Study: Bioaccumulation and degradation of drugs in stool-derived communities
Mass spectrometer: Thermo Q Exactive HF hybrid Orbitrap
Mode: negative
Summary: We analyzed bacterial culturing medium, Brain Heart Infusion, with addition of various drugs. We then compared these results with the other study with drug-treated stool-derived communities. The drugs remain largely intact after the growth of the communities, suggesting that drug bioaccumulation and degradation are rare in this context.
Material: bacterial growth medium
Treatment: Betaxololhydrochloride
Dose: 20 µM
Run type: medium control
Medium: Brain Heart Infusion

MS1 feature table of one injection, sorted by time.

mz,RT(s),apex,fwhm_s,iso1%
505.194,133,3.2e5,3,-
469.231,133,3.1e5,5,-
319.094,133,2.9e5,4,-
127.869,133,2.8e5,3,-
301.070,133,2.5e5,3,-
289.141,133,2.5e5,3,-
308.102,133,2.0e5,3,-
256.059,133,2.0e5,4,-
83.529,133,1.9e5,3,-
203.799,133,1.9e5,5,-
292.096,133,1.7e5,2,-
322.111,133,1.7e5,2,-
435.238,133,1.6e5,3,-
551.284,133,1.5e5,3,-
687.421,133,9.0e5,3,37
155.865,133,8.0e5,4,-
210.931,133,7.5e5,3,-
132.946,133,4.5e5,4,-
174.946,133,3.7e5,3,-
255.035,133,3.5e5,2,-
384.169,133,3.3e5,3,-
468.246,133,2.4e5,5,-
236.929,133,2.3e5,3,-
285.146,133,2.1e5,3,-
66.284,133,2.1e5,3,-
78.958,133,1.9e5,3,-
320.135,133,1.9e5,5,-
66.283,133,1.8e5,3,-
185.031,133,1.7e5,4,-
199.799,133,1.7e5,5,-
74.536,133,1.6e5,2,-
475.255,133,1.4e5,4,-
153.868,134,1.3e6,4,-
290.139,134,8.8e5,2,-
417.218,134,7.3e5,2,-
453.195,134,6.1e5,3,34
557.333,134,5.2e5,2,-
136.891,134,4.6e5,4,-
185.165,134,3.6e5,3,-
269.037,134,2.7e5,3,-
168.832,134,2.4e5,4,-
285.076,134,2.4e5,3,-
274.141,134,2.2e5,3,-
374.141,134,2.0e5,3,-
353.112,134,1.9e5,3,-
172.957,134,1.8e5,3,-
266.129,134,1.6e5,3,-
74.535,134,1.5e5,2,-
310.118,134,1.4e5,3,-
168.836,134,1.3e5,2,-
70.945,134,6.2e5,3,-
326.116,134,5.2e5,3,-
327.135,134,4.9e5,2,-
72.942,134,4.7e5,3,-
372.144,134,4.4e5,2,-
328.113,134,3.5e5,2,-
270.146,134,2.6e5,1,-
154.868,134,2.0e5,4,-
144.969,134,1.8e5,2,-
134.894,135,1.5e6,4,-
140.975,135,5.6e5,3,-
332.126,135,5.2e5,3,-
142.972,135,5.0e5,3,-
87.972,135,4.0e5,3,-
363.112,135,2.6e5,2,-
193.979,135,2.3e5,3,-
89.969,135,1.9e5,2,-
115.920,135,1.8e5,5,-
264.099,135,1.5e5,2,-
329.127,135,1.2e6,3,17
82.971,135,1.1e6,3,-
368.102,135,5.8e5,3,-
157.862,135,2.0e5,4,-
135.894,135,1.9e5,3,-
139.998,135,1.7e5,2,-
251.059,135,6.4e5,2,-
158.045,135,4.7e5,3,-
215.082,135,4.6e5,2,-
183.082,135,2.8e5,5,-
247.040,135,1.6e5,3,-
328.094,136,9.2e5,2,-
200.067,136,9.2e5,2,-
221.024,136,7.9e5,2,-
231.098,136,7.8e5,2,-
370.154,136,7.5e5,2,-
165.836,136,7.4e5,5,-
488.262,136,6.7e5,2,-
238.041,136,6.5e5,2,-
362.185,136,6.3e5,2,-
164.874,136,6.1e5,2,-
429.182,136,5.9e5,4,-
334.177,136,5.7e5,3,-
170.056,136,4.9e5,2,-
152.002,136,4.4e5,2,-
425.193,136,4.3e5,2,-
228.037,136,4.0e5,2,-
212.056,136,3.6e5,2,-
239.044,136,3.4e5,2,-
423.181,136,3.4e5,4,-
132.867,136,3.3e5,6,-
330.167,136,3.3e5,2,-
279.099,136,3.0e5,3,-
197.858,136,2.9e5,2,-
170.833,136,2.5e5,4,-
231.044,136,1.8e5,5,-
229.083,136,1.8e5,2,-
443.288,136,1.7e5,2,-
370.099,136,1.7e5,3,-
333.167,136,1.5e5,5,-
199.072,136,1.5e5,2,-
136.862,136,1.3e5,3,-
205.839,136,1.4e6,1,-
369.178,136,1.4e6,2,-
182.031,136,1.3e6,5,-
259.816,136,1.3e6,1,-
350.185,136,1.3e6,2,13
245.114,136,1.2e6,2,-
207.836,136,1.2e6,1,-
217.030,136,1.1e6,5,-
252.057,136,1.0e6,2,-
300.157,136,7.5e5,2,-
231.931,136,6.3e5,2,-
247.049,136,6.2e5,2,-
527.192,136,5.9e5,2,-
442.231,136,4.6e5,2,-
495.206,136,4.6e5,2,-
316.151,136,4.5e5,5,-
164.798,136,4.2e5,5,-
407.152,136,4.1e5,1,-
483.246,136,4.1e5,5,-
266.103,136,4.0e5,2,-
254.067,136,4.0e5,2,-
209.834,136,3.9e5,2,-
462.246,136,3.9e5,2,-
491.215,136,3.7e5,2,-
245.078,136,3.6e5,1,-
257.114,136,3.5e5,2,-
368.177,136,3.5e5,2,-
449.181,136,3.3e5,2,-
309.109,136,3.3e5,2,-
413.205,136,2.7e5,2,-
328.151,136,2.6e5,1,-
352.129,136,2.5e5,2,-
115.039,136,2.4e5,4,-
364.185,136,2.4e5,3,-
506.272,136,1.9e5,2,-
146.045,136,1.9e5,6,-
88.003,136,1.5e5,4,-
117.018,137,1.4e6,7,-
466.231,137,6.8e5,2,-
215.067,137,4.6e5,2,-
457.163,137,4.4e5,2,-
360.178,137,2.0e5,2,-
186.077,137,1.3e5,5,-
105.018,137,1.3e5,4,-
68.995,137,7.8e5,3,-
551.320,137,6.6e5,4,22
95.807,137,4.9e5,2,-
332.165,137,4.5e5,2,-
95.809,137,3.6e5,2,-
415.202,137,2.6e5,5,-
445.128,137,1.1e6,1,-
238.004,137,9.1e5,2,-
184.072,137,8.5e5,3,-
344.135,137,7.4e5,1,-
165.068,137,6.1e5,2,-
316.140,137,6.0e5,2,-
208.114,137,3.9e5,1,-
249.088,137,3.4e5,2,-
210.077,137,3.4e5,2,-
240.001,137,3.2e5,2,-
116.050,137,2.9e5,2,-
196.072,137,2.6e5,4,-
216.135,137,2.6e5,2,-
164.663,137,1.9e5,2,-
467.191,138,1.3e6,2,22
417.226,138,1.1e6,1,-
490.079,138,6.2e5,2,-
397.246,138,6.1e5,5,-
120.927,138,5.4e5,3,-
241.038,138,5.1e5,2,-
454.967,138,4.6e5,2,-
310.002,138,3.6e5,2,-
257.162,138,3.3e5,3,-
236.104,138,3.1e5,2,-
238.131,138,3.1e5,2,-
405.927,138,3.0e5,2,-
574.040,138,2.9e5,2,-
384.154,138,2.4e5,4,-
325.000,138,2.2e5,2,-
62.009,138,2.1e5,2,-
62.008,138,2.0e5,2,-
543.190,138,1.9e5,2,-
321.966,138,1.8e5,2,-
163.482,138,1.7e5,3,-
312.193,138,1.5e5,3,-
118.930,138,1.4e6,3,-
499.918,138,6.0e5,2,-
242.078,138,4.6e5,3,-
303.167,138,3.4e5,3,-
417.954,138,3.3e5,2,-
538.928,138,2.0e5,2,-
342.178,138,2.0e5,2,-
551.153,138,1.8e5,2,-
131.090,139,9.5e5,1,-
337.152,139,3.7e5,3,-
583.880,139,3.1e5,2,-
288.084,139,2.7e5,3,-
333.123,139,2.5e5,2,-
300.135,139,2.0e5,3,34
288.851,139,1.9e5,5,-
211.062,139,1.9e5,2,-
667.841,139,1.5e5,2,-
257.068,139,1.3e5,2,-
363.179,139,1.1e6,3,-
298.010,139,6.4e5,2,-
409.184,139,6.0e5,2,18
431.230,139,4.4e5,3,28
130.963,139,3.7e5,3,-
370.815,139,3.3e5,4,-
214.919,139,3.0e5,2,-
375.060,139,3.0e5,2,-
410.170,139,3.0e5,4,-
153.032,139,2.7e5,2,-
345.086,139,1.4e5,3,-
144.045,139,1.3e5,5,-
548.767,139,1.1e6,2,7
299.138,139,9.7e5,2,-
291.099,139,9.4e5,2,13
381.972,139,6.7e5,2,-
247.112,139,6.7e5,3,15
425.204,139,6.2e5,3,-
466.803,139,5.9e5,2,-
632.729,139,5.5e5,2,-
128.987,139,4.8e5,3,-
465.933,139,3.7e5,2,-
549.895,139,2.8e5,2,-
634.727,139,2.5e5,3,-
716.690,139,2.4e5,3,-
718.689,139,1.8e5,2,-
538.738,139,1.8e5,3,-
454.776,139,1.8e5,3,-
717.818,139,1.7e5,2,-
279.084,139,1.5e5,2,-
398.249,139,1.5e5,4,-
384.840,139,1.3e5,2,-
200.067,140,4.3e5,3,-
429.218,140,4.1e5,3,20
170.056,140,3.7e5,2,-
224.115,140,2.7e5,2,-
282.156,140,2.4e5,3,-
633.856,140,2.4e5,2,-
176.092,140,2.3e5,3,-
439.220,140,1.9e5,3,-
131.084,140,1.8e5,3,-
622.700,140,1.3e5,2,-
197.066,140,9.1e5,3,-
293.151,140,6.2e5,4,15
243.062,140,4.9e5,3,-
468.148,140,2.2e5,3,-
372.813,140,1.8e5,3,-
211.082,140,1.7e5,4,-
243.171,140,1.4e5,4,-
141.066,140,1.3e5,2,-
318.158,141,1.0e6,2,-
311.102,141,9.7e5,3,13
332.165,141,4.1e5,3,-
364.163,141,4.0e5,2,-
196.947,141,2.3e5,4,-
389.194,141,2.1e5,3,-
233.104,141,1.6e5,5,-
395.063,141,1.6e5,3,-
310.151,141,7.7e5,2,12
333.178,141,5.2e5,2,-
287.173,141,4.5e5,2,-
237.099,141,3.3e5,2,-
228.088,141,1.4e5,2,-
616.245,141,1.4e5,2,-
119.034,142,1.3e6,2,-
210.125,142,5.1e5,2,-
185.045,142,3.6e5,2,-
147.066,142,1.7e5,10,-
330.204,142,1.4e6,3,16
344.219,142,1.3e6,5,-
190.928,142,7.4e5,7,-
357.215,142,4.8e5,3,-
362.176,142,3.3e5,2,-
228.137,142,2.0e5,3,-
239.078,142,1.4e5,3,-
263.117,142,1.4e5,2,-
260.071,142,1.3e5,3,-
455.288,142,1.3e5,2,-
123.056,142,1.3e5,2,-
232.119,142,1.3e5,3,-
265.989,143,1.3e6,2,-
113.024,143,1.1e6,3,7
71.013,143,7.8e5,3,-
229.083,143,6.7e5,2,-
361.107,143,5.9e5,3,19
61.987,143,5.0e5,2,-
210.088,143,4.7e5,2,-
360.131,143,4.6e5,2,-
364.188,143,4.4e5,3,22
448.231,143,4.2e5,3,-
348.160,143,4.2e5,3,16
406.105,143,3.9e5,3,23
491.194,143,3.7e5,2,-
267.986,143,3.7e5,2,-
172.061,143,3.4e5,2,-
401.241,143,3.4e5,2,-
360.099,143,3.3e5,2,-
377.194,143,3.2e5,3,-
334.177,143,3.0e5,2,-
284.071,143,2.9e5,2,-
274.023,143,2.7e5,2,-
180.899,143,2.5e5,3,-
194.012,143,2.4e5,2,-
399.189,143,2.1e5,3,-
240.099,143,1.9e5,2,-
385.246,143,1.9e5,2,-
454.268,143,1.7e5,3,-
346.162,143,1.7e5,3,-
94.980,143,1.7e5,3,-
136.909,143,1.6e5,2,-
140.985,143,1.6e5,3,-
424.122,143,1.6e5,3,-
231.992,143,1.6e5,2,-
218.103,143,1.5e5,3,-
359.979,143,1.4e5,4,-
415.256,143,1.4e5,3,-
362.136,143,1.4e5,2,-
183.041,143,1.3e5,3,-
527.248,143,1.0e6,2,28
266.088,143,8.3e5,2,-
256.059,143,7.7e5,2,-
254.067,143,7.4e5,2,16
143.034,143,6.5e5,3,-
336.170,143,4.6e5,2,-
201.088,143,4.3e5,2,-
350.172,143,3.7e5,2,25
480.257,143,3.6e5,3,26
220.082,143,3.5e5,3,-
501.305,143,3.5e5,2,-
128.071,143,3.3e5,4,-
537.305,143,3.2e5,2,-
275.089,143,3.1e5,3,-
258.057,143,2.9e5,2,-
272.125,143,2.6e5,3,-
242.052,143,2.2e5,2,-
615.315,143,2.1e5,2,-
235.072,143,2.1e5,1,-
94.994,143,2.0e5,4,-
352.165,143,1.9e5,2,-
317.021,143,1.8e5,2,-
231.098,143,1.8e5,3,-
338.167,143,1.8e5,2,-
243.146,143,1.8e5,3,-
174.077,143,1.7e5,3,-
289.141,143,1.5e5,3,-
492.258,143,1.4e5,2,-
279.135,143,9.9e5,3,14
551.284,143,8.4e5,2,25
296.099,143,8.2e5,2,-
356.183,143,7.6e5,4,14
545.283,143,7.1e5,2,33
189.040,143,6.2e5,2,-
364.128,143,5.6e5,3,-
819.427,143,5.1e5,3,50
387.150,143,4.8e5,2,16
146.938,143,4.4e5,7,-
354.126,143,4.3e5,2,-
366.046,143,4.2e5,2,-
395.168,143,3.5e5,2,-
371.230,143,3.3e5,3,-
324.193,143,3.3e5,3,-
427.256,143,2.8e5,3,-
429.272,143,2.4e5,2,-
211.072,143,2.0e5,6,-
366.125,143,1.8e5,4,-
286.141,143,1.6e5,3,-
484.278,143,1.5e5,3,-
159.029,143,1.5e5,5,-
174.040,144,1.2e6,3,-
241.094,144,5.7e5,4,-
399.164,144,4.4e5,2,-
283.069,144,3.9e5,2,-
453.236,144,3.4e5,2,-
313.114,144,2.8e5,5,-
525.305,144,2.3e5,2,-
345.223,144,2.1e5,4,-
440.252,144,2.0e5,4,-
264.055,144,1.8e5,3,-
246.088,144,1.7e5,2,-
102.055,144,1.6e5,2,-
452.215,144,1.4e5,2,-
152.048,144,1.3e5,3,-
188.056,144,9.0e5,6,-
534.297,144,4.9e5,2,-
298.177,144,2.8e5,4,-
367.154,144,2.3e5,2,-
